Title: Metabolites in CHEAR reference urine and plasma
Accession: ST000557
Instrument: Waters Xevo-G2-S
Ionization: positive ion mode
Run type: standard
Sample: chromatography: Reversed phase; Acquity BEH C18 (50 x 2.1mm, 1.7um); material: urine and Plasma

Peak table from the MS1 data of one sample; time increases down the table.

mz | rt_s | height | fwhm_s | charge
194.113 | 149 | 2.4e2 | 13 | -
110.020 | 149 | 1.5e2 | 12 | -
237.037 | 149 | 1.4e2 | 7 | -
111.014 | 151 | 4.2e2 | 5 | -
287.888 | 151 | 3.2e2 | 7 | -
261.125 | 151 | 3.0e2 | 9 | -
296.034 | 151 | 2.7e2 | 10 | -
293.859 | 151 | 2.7e2 | 12 | -
151.031 | 151 | 1.1e2 | 10 | -
557.268 | 152 | 3.8e2 | 11 | -
321.131 | 152 | 3.5e2 | 4 | -
156.968 | 152 | 2.6e2 | 8 | -
292.025 | 152 | 1.7e2 | 8 | -
254.076 | 153 | 2.1e2 | 4 | -
138.992 | 154 | 4.1e2 | 16 | -
147.073 | 154 | 3.8e2 | 4 | -
309.085 | 154 | 3.4e2 | 8 | -
131.052 | 155 | 3.7e2 | 6 | -
91.052 | 155 | 2.8e2 | 9 | -
275.051 | 155 | 2.7e2 | 8 | -
275.038 | 155 | 2.2e2 | 8 | -
129.062 | 156 | 4.4e2 | 7 | -
84.044 | 156 | 4.4e2 | 4 | -
253.066 | 156 | 3.8e2 | 16 | -
91.055 | 156 | 3.5e2 | 8 | -
354.010 | 156 | 2.9e2 | 9 | -
296.029 | 156 | 2.9e2 | 8 | -
118.091 | 157 | 2.7e2 | 12 | -
179.013 | 157 | 2.3e2 | 7 | -
172.547 | 158 | 3.6e2 | 7 | -
171.151 | 158 | 3.0e2 | 6 | -
286.867 | 159 | 2.6e2 | 19 | -
237.051 | 159 | 2.4e2 | 8 | -
286.887 | 160 | 4.0e2 | 9 | -
254.062 | 160 | 1.5e2 | 16 | -
102.038 | 161 | 4.5e2 | 7 | -
139.997 | 161 | 3.9e2 | 11 | -
171.099 | 161 | 2.3e2 | 10 | -
236.931 | 162 | 4.6e2 | 7 | -
205.958 | 162 | 4.6e2 | 7 | -
287.892 | 162 | 3.6e2 | 9 | -
149.955 | 162 | 2.7e2 | 8 | -
179.008 | 162 | 2.5e2 | 5 | -
110.018 | 162 | 1.7e2 | 7 | -
130.957 | 162 | 1.7e2 | 7 | -
112.012 | 162 | 1.6e2 | 6 | -
177.966 | 163 | 4.6e2 | 12 | -
305.152 | 163 | 3.9e2 | 12 | -
184.958 | 163 | 3.4e2 | 13 | -
112.019 | 163 | 3.3e2 | 8 | -
312.002 | 163 | 3.0e2 | 8 | -
331.878 | 163 | 1.4e2 | 8 | -
229.147 | 164 | 5.0e2 | 7 | -
143.985 | 164 | 4.0e2 | 4 | -
284.906 | 164 | 4.0e2 | 7 | -
253.073 | 164 | 3.7e2 | 12 | -
237.043 | 164 | 3.6e2 | 6 | -
288.916 | 164 | 3.0e2 | 11 | -
156.970 | 164 | 2.7e2 | 13 | -
171.145 | 164 | 2.3e2 | 14 | -
187.955 | 164 | 2.3e2 | 14 | -
171.992 | 164 | 2.0e2 | 11 | -
370.841 | 164 | 1.2e2 | 5 | -
157.083 | 165 | 5.2e2 | 23 | -
118.083 | 165 | 3.1e2 | 19 | -
200.983 | 165 | 3.0e2 | 5 | -
322.873 | 165 | 2.9e2 | 7 | -
144.981 | 165 | 2.1e2 | 8 | -
168.013 | 165 | 1.8e2 | 8 | -
141.966 | 166 | 3.5e2 | 16 | -
237.046 | 166 | 3.3e2 | 9 | -
141.987 | 166 | 3.1e2 | 10 | -
296.040 | 166 | 2.4e2 | 10 | -
186.021 | 167 | 3.7e2 | 13 | -
287.882 | 167 | 3.1e2 | 11 | -
286.901 | 167 | 2.3e2 | 18 | -
201.986 | 167 | 2.1e2 | 9 | -
278.890 | 167 | 1.8e2 | 10 | -
393.224 | 168 | 3.9e2 | 5 | -
138.985 | 168 | 3.6e2 | 7 | -
264.938 | 168 | 2.8e2 | 12 | -
286.884 | 169 | 5.0e2 | 7 | -
156.960 | 169 | 3.1e2 | 11 | -
81.520 | 169 | 3.0e2 | 14 | -
258.896 | 169 | 2.6e2 | 11 | -
293.854 | 169 | 2.5e2 | 19 | -
304.900 | 169 | 2.2e2 | 13 | -
111.536 | 169 | 1.8e2 | 13 | -
451.809 | 169 | 1.5e2 | 7 | -
303.897 | 170 | 3.4e2 | 8 | -
392.827 | 170 | 3.4e2 | 9 | -
140.992 | 170 | 3.4e2 | 18 | -
287.900 | 170 | 2.6e2 | 10 | -
237.939 | 170 | 1.9e2 | 9 | -
208.102 | 170 | 1.2e2 | 8 | -
556.302 | 171 | 4.2e2 | 8 | -
224.138 | 171 | 1.5e2 | 11 | -
90.526 | 172 | 4.0e2 | 9 | -
266.938 | 172 | 2.5e2 | 4 | -
305.877 | 172 | 2.2e2 | 6 | -
